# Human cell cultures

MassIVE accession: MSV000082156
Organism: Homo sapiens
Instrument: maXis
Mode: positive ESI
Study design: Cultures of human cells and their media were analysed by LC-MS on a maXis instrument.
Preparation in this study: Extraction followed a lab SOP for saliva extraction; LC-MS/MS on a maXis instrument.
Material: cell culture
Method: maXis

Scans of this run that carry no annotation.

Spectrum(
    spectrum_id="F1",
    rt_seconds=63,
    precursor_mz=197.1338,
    data=[(179.0988, 49), (163.1481, 69), (155.0625, 56), (138.0606, 100), (134.0980, 53)]
)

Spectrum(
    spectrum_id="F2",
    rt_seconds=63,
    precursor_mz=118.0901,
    data=[(118.0870, 100), (91.0578, 18)]
)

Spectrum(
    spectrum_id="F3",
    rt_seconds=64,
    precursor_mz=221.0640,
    data=[(186.0967, 96), (185.0852, 100)]
)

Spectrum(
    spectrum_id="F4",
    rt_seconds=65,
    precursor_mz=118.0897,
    data=[(118.0899, 100), (105.0677, 3)]
)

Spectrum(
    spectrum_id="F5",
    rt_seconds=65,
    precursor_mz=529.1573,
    data=[(516.0339, 19), (459.0027, 10), (458.6825, 24), (426.8037, 22), (408.1872, 8), (360.8651, 22), (311.9553, 8), (245.0914, 15), (227.0806, 100), (206.0999, 21), (205.1052, 11), (188.0735, 31), (176.0952, 19), (170.0565, 17)]
)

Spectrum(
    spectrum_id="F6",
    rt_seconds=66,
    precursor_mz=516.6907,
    data=[(468.1969, 11), (460.6868, 10), (459.7168, 13), (459.6835, 16), (459.1862, 50), (458.6893, 100), (451.7019, 6), (438.2080, 11), (407.2180, 10), (390.1683, 8), (373.1505, 7), (371.0619, 6), (330.1329, 7), (320.1420, 12), (312.1343, 9), (305.1091, 11), (297.0063, 11), (263.1462, 18), (245.1451, 11), (228.1086, 9), (227.0202, 12), (205.0939, 21), (188.0721, 12), (186.0833, 16), (176.0910, 32), (172.1015, 11), (160.0394, 13), (114.0436, 13)]
)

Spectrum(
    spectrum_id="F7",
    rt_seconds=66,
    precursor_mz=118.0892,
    data=[(118.0874, 100), (118.0622, 12), (118.0248, 12)]
)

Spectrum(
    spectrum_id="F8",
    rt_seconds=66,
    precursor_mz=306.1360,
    data=[(306.1361, 55), (299.1289, 11), (288.1323, 11), (270.3008, 11), (263.8287, 5), (263.1487, 51), (259.0400, 14), (246.1072, 21), (228.0879, 12), (221.1353, 19), (220.0482, 13), (217.0775, 16), (205.0966, 11), (200.0772, 17), (176.0923, 60), (160.0421, 100), (158.0817, 18), (145.0505, 22), (141.9576, 16), (114.0320, 19), (98.0597, 16), (91.0535, 9)]
)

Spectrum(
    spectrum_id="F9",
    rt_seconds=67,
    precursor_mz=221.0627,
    data=[(188.0732, 10), (186.0905, 45), (185.0828, 100), (170.0750, 41)]
)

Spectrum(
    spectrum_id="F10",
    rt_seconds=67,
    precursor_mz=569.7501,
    data=[(565.2170, 17), (562.1577, 14), (469.2041, 20), (467.7157, 39), (460.1867, 60), (459.6994, 30), (459.1885, 54), (458.6895, 100), (450.1870, 16), (438.2000, 17), (436.7200, 23), (421.2080, 32), (421.1715, 17), (380.9950, 12), (320.1334, 26), (263.1461, 33), (249.0635, 12), (246.1170, 38), (245.1352, 24), (245.0421, 15), (229.0911, 23), (221.1170, 22), (203.1062, 16), (177.0973, 23), (176.0957, 53), (160.0515, 21), (98.0625, 16), (86.0611, 22)]
)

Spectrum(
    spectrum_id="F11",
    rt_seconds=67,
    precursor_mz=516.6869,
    data=[(468.1921, 26), (467.6914, 16), (460.6831, 13), (459.6909, 49), (459.1929, 74), (458.6915, 100), (442.4727, 21), (439.2081, 16), (438.2129, 18), (402.9992, 13), (379.1619, 14), (365.1735, 11), (338.1627, 16), (320.1356, 14), (313.0260, 12), (312.1266, 12), (279.0138, 13), (265.1524, 19), (263.1508, 52), (228.0946, 14), (221.1278, 17), (217.0956, 13), (205.1019, 16), (186.0856, 14), (180.0884, 14), (177.0979, 14), (176.0912, 41), (98.0637, 22)]
)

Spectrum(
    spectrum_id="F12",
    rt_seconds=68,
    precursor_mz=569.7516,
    data=[(468.2036, 25), (467.6892, 26), (459.6858, 50), (459.1973, 100), (458.6853, 72), (447.1398, 20), (446.9330, 14), (439.2271, 30), (438.2019, 56), (421.1841, 29), (407.2016, 15), (379.1587, 20), (368.1404, 25), (336.9799, 16), (320.1414, 13), (263.1561, 47), (261.1226, 19), (258.0972, 14), (245.1377, 17), (229.0928, 16), (221.1271, 24), (221.0875, 16), (212.0973, 17), (204.0937, 27), (187.0936, 14), (186.0894, 33), (176.0923, 41), (169.0560, 19)]
)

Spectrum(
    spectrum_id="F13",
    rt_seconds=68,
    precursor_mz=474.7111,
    data=[(466.6927, 25), (460.6978, 16), (460.1979, 26), (459.1986, 20), (458.6916, 100), (438.2030, 22), (421.1626, 13), (407.1846, 12), (389.1919, 17), (379.6662, 14), (379.2001, 18), (379.1806, 14), (361.1820, 13), (318.0166, 13), (298.1234, 15), (290.0638, 14), (287.1733, 17), (273.1295, 20), (264.1469, 12), (263.1429, 20), (245.1406, 19), (205.1368, 12), (188.0721, 13), (177.0897, 14), (176.0961, 36), (146.0617, 17), (145.0802, 13), (140.0746, 18)]
)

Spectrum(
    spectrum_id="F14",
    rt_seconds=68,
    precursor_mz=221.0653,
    data=[(186.0854, 58), (185.1191, 100), (185.0857, 76), (107.0584, 29), (105.0318, 99)]
)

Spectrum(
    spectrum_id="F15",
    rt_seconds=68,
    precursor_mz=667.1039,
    data=[(626.3438, 7), (623.0112, 10), (622.0309, 100), (597.2508, 12), (540.0145, 20), (524.0977, 6), (494.0079, 11), (478.9358, 9), (467.7034, 10), (460.9644, 19), (459.6751, 8), (458.6876, 16), (455.9965, 17), (447.0967, 11), (438.2101, 10), (413.9638, 9), (394.0046, 12), (391.9709, 9), (375.9043, 12), (368.8885, 12), (304.0844, 10), (246.9165, 9), (243.0550, 10), (227.0864, 24), (188.0701, 12), (175.1137, 13), (169.1033, 11), (160.0508, 10)]
)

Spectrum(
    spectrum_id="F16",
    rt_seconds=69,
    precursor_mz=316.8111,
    data=[(316.8070, 18), (299.1309, 8), (263.1508, 19), (246.1184, 7), (221.1234, 6), (218.0988, 4), (186.0860, 10), (176.0943, 77), (161.0464, 10), (160.0422, 100), (158.0846, 6), (116.0415, 5), (114.0376, 15), (99.0457, 13), (86.0610, 8), (85.0324, 5)]
)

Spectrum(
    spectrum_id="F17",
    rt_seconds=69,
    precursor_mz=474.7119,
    data=[(465.7000, 10), (459.6948, 27), (459.1898, 34), (458.6890, 100), (437.6962, 7), (422.1749, 10), (421.1793, 8), (379.1696, 9), (371.1618, 9), (333.0929, 6), (303.1483, 7), (264.1351, 8), (263.1499, 28), (246.1137, 19), (229.0929, 11), (205.1014, 7), (203.1095, 6), (199.0896, 6), (188.0708, 14), (186.0861, 15), (184.0674, 6), (176.0946, 25), (162.0345, 6), (159.0885, 8), (140.0750, 12), (126.0582, 6), (122.0632, 8), (104.0763, 7)]
)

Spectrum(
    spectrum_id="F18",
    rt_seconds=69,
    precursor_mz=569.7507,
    data=[(519.1437, 35), (502.6507, 19), (468.2006, 38), (459.6825, 21), (459.1953, 91), (458.6926, 100), (454.1626, 10), (447.1161, 24), (438.2136, 17), (425.1985, 18), (421.1818, 40), (408.1908, 21), (407.1825, 33), (379.1818, 37), (369.0276, 15), (362.9901, 11), (343.0502, 13), (289.1237, 15), (284.1183, 20), (283.8649, 26), (276.0920, 11), (263.1440, 31), (257.1226, 18), (245.1380, 20), (200.0952, 20), (182.0789, 13), (176.0953, 65), (169.0588, 17)]
)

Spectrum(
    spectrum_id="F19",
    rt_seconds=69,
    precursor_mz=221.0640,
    data=[(221.0614, 100), (186.0899, 54), (185.0906, 10), (184.1009, 13), (175.0985, 11), (132.0455, 9)]
)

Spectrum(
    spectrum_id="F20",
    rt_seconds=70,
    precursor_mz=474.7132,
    data=[(465.7297, 7), (460.1837, 10), (459.6908, 25), (459.1949, 76), (458.6898, 100), (439.2131, 8), (438.2095, 26), (407.1931, 9), (379.1743, 25), (352.1635, 13), (290.1288, 10), (264.1541, 9), (263.1487, 40), (259.0978, 7), (246.1203, 20), (245.1346, 10), (228.1092, 10), (221.1289, 12), (218.1043, 12), (217.0992, 13), (205.1026, 12), (204.0980, 9), (200.1036, 9), (193.0748, 8), (186.0892, 7), (185.1071, 7), (176.0918, 26), (104.0757, 7)]
)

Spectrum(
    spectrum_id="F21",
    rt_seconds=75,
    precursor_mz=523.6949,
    data=[(520.2574, 6), (479.6773, 8), (474.7007, 21), (459.6830, 12), (459.1981, 11), (458.6859, 100), (448.2018, 7), (439.2775, 5), (439.2125, 14), (438.2215, 16), (422.1641, 7), (413.1397, 17), (407.2022, 10), (391.1801, 11), (378.1566, 7), (369.0117, 7), (334.1418, 11), (263.1445, 17), (247.1055, 7), (246.1133, 7), (218.1010, 7), (217.0933, 9), (203.1214, 14), (180.0512, 10), (176.1041, 13), (160.0419, 9), (158.0824, 12), (142.9383, 11)]
)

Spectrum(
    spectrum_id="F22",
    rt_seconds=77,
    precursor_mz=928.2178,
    data=[(925.0462, 20), (923.9913, 47), (741.2717, 20), (725.5801, 24), (678.9523, 18), (658.1375, 19), (598.2574, 24), (597.2424, 33), (468.7151, 26), (468.1943, 23), (467.7482, 21), (467.6940, 100), (459.7070, 30), (459.2842, 38), (459.1867, 64), (458.6901, 81), (438.2224, 31), (379.1644, 22), (338.1506, 28), (314.8722, 24), (264.1475, 19), (263.1443, 42), (254.0346, 23), (246.1062, 25), (211.0908, 26), (205.1100, 20), (177.0921, 22), (176.0916, 69)]
)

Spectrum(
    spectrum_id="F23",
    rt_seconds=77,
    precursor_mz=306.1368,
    data=[(299.1227, 8), (289.2927, 6), (288.2032, 7), (277.0392, 6), (276.1077, 9), (264.1526, 7), (263.1461, 45), (246.0909, 6), (227.0518, 6), (221.1227, 9), (217.0914, 6), (217.0590, 11), (210.1065, 7), (205.0964, 6), (187.0923, 9), (186.0848, 7), (176.1232, 8), (176.0929, 75), (162.0416, 11), (161.0477, 12), (160.0427, 100), (158.0851, 5), (141.0774, 8), (114.0381, 16), (112.0798, 7), (110.0620, 14), (99.0509, 5), (86.0627, 22)]
)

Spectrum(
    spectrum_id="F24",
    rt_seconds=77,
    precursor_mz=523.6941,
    data=[(475.6885, 12), (474.6988, 100), (467.1953, 9), (459.9989, 13), (459.1891, 35), (458.6902, 40), (453.9429, 9), (439.2217, 8), (352.1610, 15), (316.1423, 10), (263.1476, 11), (245.1400, 9), (238.9963, 6), (221.1255, 9), (200.0869, 12), (191.1158, 10), (187.0825, 10), (186.0853, 10), (176.0941, 12), (175.0858, 14)]
)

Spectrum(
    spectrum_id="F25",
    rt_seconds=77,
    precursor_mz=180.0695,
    data=[(137.0934, 19), (123.0432, 20), (113.9828, 16), (105.0327, 100), (98.9803, 25)]
)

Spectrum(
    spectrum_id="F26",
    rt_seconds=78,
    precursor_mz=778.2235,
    data=[(741.3564, 15), (736.0276, 30), (694.0165, 19), (638.0866, 18), (622.0396, 16), (597.2315, 29), (582.2460, 19), (569.2051, 21), (565.2200, 21), (561.9603, 16), (467.6980, 36), (460.2144, 16), (459.6932, 22), (458.6874, 100), (421.1882, 19), (407.1883, 24), (389.1810, 15), (380.1602, 24), (378.1720, 20), (365.1639, 18), (314.2295, 15), (264.1330, 20), (256.1176, 28), (246.1444, 17), (194.0924, 16), (186.0830, 26), (176.0870, 48), (160.0827, 20)]
)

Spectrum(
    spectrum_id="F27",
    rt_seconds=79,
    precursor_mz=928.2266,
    data=[(924.0134, 53), (818.7469, 20), (800.0834, 19), (790.6088, 20), (741.3242, 20), (741.2856, 35), (597.2418, 38), (590.1236, 24), (468.1848, 22), (467.6911, 100), (460.1883, 22), (459.2087, 40), (458.6999, 48), (438.2175, 21), (407.1840, 22), (379.1745, 32), (300.8344, 20), (264.1492, 30), (263.1488, 52), (247.9295, 24), (246.1245, 24), (245.1375, 31), (218.1052, 21), (213.1005, 21), (186.0907, 26), (176.0913, 35), (110.0679, 28), (103.0532, 21)]
)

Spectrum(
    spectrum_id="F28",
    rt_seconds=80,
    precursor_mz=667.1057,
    data=[(624.0556, 15), (624.0217, 20), (622.0237, 100), (602.5912, 16), (582.2798, 20), (565.2392, 19), (564.2850, 15), (554.1061, 20), (458.6960, 80), (407.2072, 11), (393.9753, 20), (331.9348, 13), (320.1264, 7), (291.0154, 13), (272.1010, 5), (263.1448, 18), (248.9495, 16), (203.1081, 20)]
)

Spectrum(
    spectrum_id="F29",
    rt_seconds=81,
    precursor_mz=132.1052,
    data=[(132.1022, 100), (86.1134, 18), (86.0982, 32)]
)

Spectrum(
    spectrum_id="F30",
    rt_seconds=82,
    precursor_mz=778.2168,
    data=[(736.0432, 41), (664.8679, 22), (644.6432, 23), (599.0248, 19), (597.2500, 49), (547.2767, 21), (540.0817, 20), (524.1784, 20), (475.6912, 22), (468.1982, 48), (467.7079, 51), (467.6751, 20), (459.1940, 28), (459.1752, 21), (458.6959, 100), (450.1683, 19), (449.9919, 24), (430.1759, 18), (425.2234, 21), (296.8541, 18), (286.1063, 20), (263.1490, 61), (246.1217, 19), (229.0913, 24), (203.1167, 26), (176.0968, 30), (160.0404, 22), (98.0585, 19)]
)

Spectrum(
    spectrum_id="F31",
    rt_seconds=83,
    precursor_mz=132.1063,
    data=[(132.1027, 100), (113.9711, 15), (86.1014, 25), (86.0865, 16)]
)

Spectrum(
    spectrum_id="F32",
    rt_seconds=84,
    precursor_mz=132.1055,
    data=[(132.1037, 100), (113.9659, 26), (87.1020, 26), (86.0959, 12)]
)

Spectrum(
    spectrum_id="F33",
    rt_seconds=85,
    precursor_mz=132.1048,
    data=[(132.1047, 100), (113.9654, 7), (87.1003, 16), (86.0968, 18)]
)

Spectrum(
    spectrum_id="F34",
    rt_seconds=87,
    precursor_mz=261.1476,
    data=[(261.1494, 100), (228.1300, 15), (226.1666, 20), (215.1379, 5), (197.9768, 5), (167.0845, 22), (142.0532, 21), (132.1014, 59), (86.0963, 25)]
)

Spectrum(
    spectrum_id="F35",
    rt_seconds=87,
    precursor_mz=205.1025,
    data=[(188.0705, 100), (188.0463, 33), (178.1307, 5), (170.0703, 21), (169.0862, 10), (159.9650, 22), (127.0572, 28), (85.0591, 22)]
)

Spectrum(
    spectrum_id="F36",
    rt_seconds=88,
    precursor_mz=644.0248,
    data=[(634.8126, 100), (586.1212, 11), (565.2604, 17), (559.0589, 42), (477.6543, 31), (421.1827, 65), (413.0007, 18), (406.9157, 43), (382.0357, 69), (380.8663, 26), (379.1781, 26), (264.1501, 45), (263.1509, 56), (236.1703, 17), (230.1040, 67), (154.2011, 18)]
)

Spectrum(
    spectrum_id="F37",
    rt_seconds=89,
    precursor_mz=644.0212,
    data=[(642.4219, 63), (590.9658, 75), (562.0098, 46), (524.6565, 45), (501.8653, 58), (495.0024, 57), (486.7083, 73), (474.6842, 72), (398.9853, 60), (391.0596, 75), (372.1532, 100), (317.1755, 75), (316.8011, 24), (284.8784, 64), (263.1641, 59), (224.9232, 41), (164.9252, 69), (120.0667, 87)]
)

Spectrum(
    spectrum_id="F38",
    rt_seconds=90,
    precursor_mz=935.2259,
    data=[(918.4008, 31), (814.6039, 38), (811.1483, 31), (662.6291, 31), (644.0024, 25), (643.6916, 34), (612.2033, 22), (601.2968, 24), (598.2333, 20), (597.2444, 47), (582.2655, 22), (476.2096, 36), (475.2108, 98), (474.7132, 100), (460.2123, 28), (459.6991, 23), (459.1953, 34), (438.2029, 28), (412.1489, 23), (408.1967, 18), (379.2612, 27), (352.1448, 23), (342.1136, 31), (333.9616, 25), (302.1220, 20), (279.1196, 30), (245.1336, 33), (176.0983, 49)]
)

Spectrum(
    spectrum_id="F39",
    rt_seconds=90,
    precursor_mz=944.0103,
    data=[(934.4343, 58), (916.3669, 35), (904.4015, 42), (896.1133, 83), (894.9644, 36), (833.0452, 47), (802.5787, 61), (783.1111, 60), (779.3060, 56), (770.1039, 57), (761.0551, 44), (760.8524, 67), (757.5789, 53), (698.7019, 58), (660.0016, 69), (609.1400, 71), (596.7698, 38), (567.9077, 35), (565.2477, 43), (565.2089, 35), (549.9538, 51), (470.1825, 61), (403.1868, 77), (402.9732, 100), (281.1315, 66), (246.1234, 70), (164.9458, 74), (160.0352, 65)]
)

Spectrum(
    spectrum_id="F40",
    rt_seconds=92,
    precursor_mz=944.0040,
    data=[(942.4209, 23), (917.3728, 24), (916.3797, 32), (745.8499, 61), (740.3256, 63), (709.7698, 49), (672.0104, 78), (671.0216, 56), (660.0732, 50), (580.7972, 51), (546.6590, 100), (539.6927, 13), (534.6790, 92), (522.2307, 55), (479.1144, 40), (458.6729, 68), (452.8788, 58), (437.8802, 58), (390.1481, 38), (378.1284, 74), (352.1295, 45), (325.1147, 80), (296.8720, 86), (245.1413, 21), (224.0275, 87)]
)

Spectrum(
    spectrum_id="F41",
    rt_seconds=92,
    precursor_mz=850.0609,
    data=[(808.9977, 25), (807.9963, 100), (790.9857, 9), (787.9656, 13), (676.9825, 6), (675.9993, 17), (651.1362, 10), (644.9579, 5), (643.9988, 10), (623.0390, 8), (592.0240, 7), (586.2550, 9), (582.9161, 7), (563.9622, 10), (543.9573, 4), (523.9697, 6), (488.8345, 8), (471.9605, 7), (452.9547, 11), (451.9766, 8), (429.9537, 6), (411.9370, 14), (380.0175, 8), (370.9327, 9), (344.9375, 5), (299.9226, 5), (272.9077, 6), (171.9890, 4)]
)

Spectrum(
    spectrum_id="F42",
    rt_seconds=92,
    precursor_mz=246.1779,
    data=[(227.1180, 87), (209.9222, 30), (177.0432, 100)]
)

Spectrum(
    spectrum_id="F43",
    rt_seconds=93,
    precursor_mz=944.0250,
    data=[(935.4188, 48), (918.3573, 43), (858.1572, 35), (834.4858, 50), (830.3138, 65), (814.8762, 36), (800.1603, 61), (797.5125, 56), (757.3215, 50), (740.0500, 45), (703.0005, 35), (691.0766, 30), (643.9640, 43), (614.2882, 54), (597.2120, 29), (571.2499, 15), (565.2401, 46), (516.0816, 60), (491.0432, 39), (486.7417, 15), (486.1977, 28), (485.6856, 66), (458.6992, 100), (448.7935, 38), (411.9476, 66), (371.9713, 78), (296.8601, 79), (265.0447, 73)]
)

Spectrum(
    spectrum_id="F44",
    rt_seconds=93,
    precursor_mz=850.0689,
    data=[(809.0135, 24), (808.9737, 16), (807.9898, 100), (787.9638, 8), (676.9729, 5), (675.9768, 21), (671.0015, 8), (655.9666, 8), (583.9702, 7), (567.1107, 8), (564.9825, 8), (563.9673, 5), (556.7794, 7), (553.3343, 10), (543.9670, 10), (509.8907, 7), (490.0964, 9), (483.4246, 8), (439.9884, 7), (439.2211, 11), (391.9313, 14), (378.8577, 12), (359.9500, 7), (340.9384, 7), (273.1300, 15), (247.0162, 9), (234.9619, 9), (188.0027, 7)]
)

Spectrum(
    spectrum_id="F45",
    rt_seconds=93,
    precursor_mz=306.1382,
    data=[(295.0777, 37), (269.8752, 23), (263.1393, 68), (246.1084, 55), (233.1620, 16), (221.1329, 30), (204.0929, 29), (178.1091, 7), (177.0972, 30), (176.0953, 64), (176.0708, 42), (161.1270, 22), (160.0399, 100)]
)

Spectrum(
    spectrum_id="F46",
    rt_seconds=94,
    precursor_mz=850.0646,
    data=[(808.9785, 10), (808.4025, 9), (808.2029, 7), (808.0065, 100), (766.5879, 10), (719.1597, 9), (718.6580, 9), (676.9901, 7), (675.9683, 17), (656.0170, 10), (649.9571, 7), (618.1379, 9), (584.8375, 7), (568.0637, 12), (563.9539, 13), (540.8252, 10), (472.9485, 8), (426.0698, 8), (391.9514, 9), (282.9131, 10), (267.0032, 8), (256.9783, 7), (246.9180, 9), (245.9338, 10), (225.1035, 8), (216.9512, 10), (175.0361, 7), (173.9913, 14)]
)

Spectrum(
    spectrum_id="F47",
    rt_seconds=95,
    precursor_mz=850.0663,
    data=[(850.0579, 30), (809.0007, 43), (808.0029, 100), (799.9499, 9), (731.7818, 14), (677.0009, 9), (675.9869, 15), (655.9962, 10), (635.1855, 8), (590.7664, 10), (584.5470, 13), (544.9499, 10), (523.9526, 12), (500.9854, 10), (496.0303, 10), (479.9842, 9), (471.9394, 8), (445.9344, 7), (440.0503, 8), (349.0002, 7), (317.9388, 11), (301.9670, 11), (299.9220, 7), (269.9373, 8), (268.0606, 9), (243.9310, 8), (237.9539, 16), (224.0214, 10)]
)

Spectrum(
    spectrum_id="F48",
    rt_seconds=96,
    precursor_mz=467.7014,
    data=[(459.6611, 9), (459.2219, 24), (459.1870, 25), (458.6865, 100), (438.2318, 16), (438.2048, 16), (431.4246, 8), (407.1874, 13), (385.8093, 9), (380.1797, 14), (370.9217, 9), (338.1425, 15), (321.1540, 9), (320.1298, 16), (297.1334, 9), (290.1322, 10), (264.1548, 12), (263.1459, 33), (260.1108, 11), (246.1196, 14), (229.1005, 9), (228.1246, 10), (221.1263, 17), (217.0978, 15), (189.0860, 13), (186.0802, 9), (176.0949, 35), (158.0784, 11)]
)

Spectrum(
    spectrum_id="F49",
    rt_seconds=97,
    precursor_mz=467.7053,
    data=[(460.1706, 11), (459.7252, 20), (459.6841, 23), (459.1920, 100), (458.6848, 65), (447.3823, 15), (439.2142, 16), (438.2067, 22), (407.1941, 12), (407.1721, 10), (404.1653, 17), (365.1630, 11), (303.1240, 19), (270.9450, 13), (263.1516, 64), (246.1282, 14), (245.1398, 18), (236.0947, 13), (217.1024, 23), (217.0594, 13), (212.0870, 19), (200.0892, 18), (187.0971, 16), (186.0864, 26), (176.0922, 75), (158.0776, 14), (127.0346, 23), (86.0564, 22)]
)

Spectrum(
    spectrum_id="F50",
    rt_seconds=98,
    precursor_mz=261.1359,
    data=[(261.1345, 100), (175.1539, 14), (135.1139, 15), (93.0680, 16)]
)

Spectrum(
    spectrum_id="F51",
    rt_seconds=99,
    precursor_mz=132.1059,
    data=[(132.1020, 91), (115.9704, 8), (113.9676, 21), (87.1007, 11), (86.0984, 100), (75.0269, 10)]
)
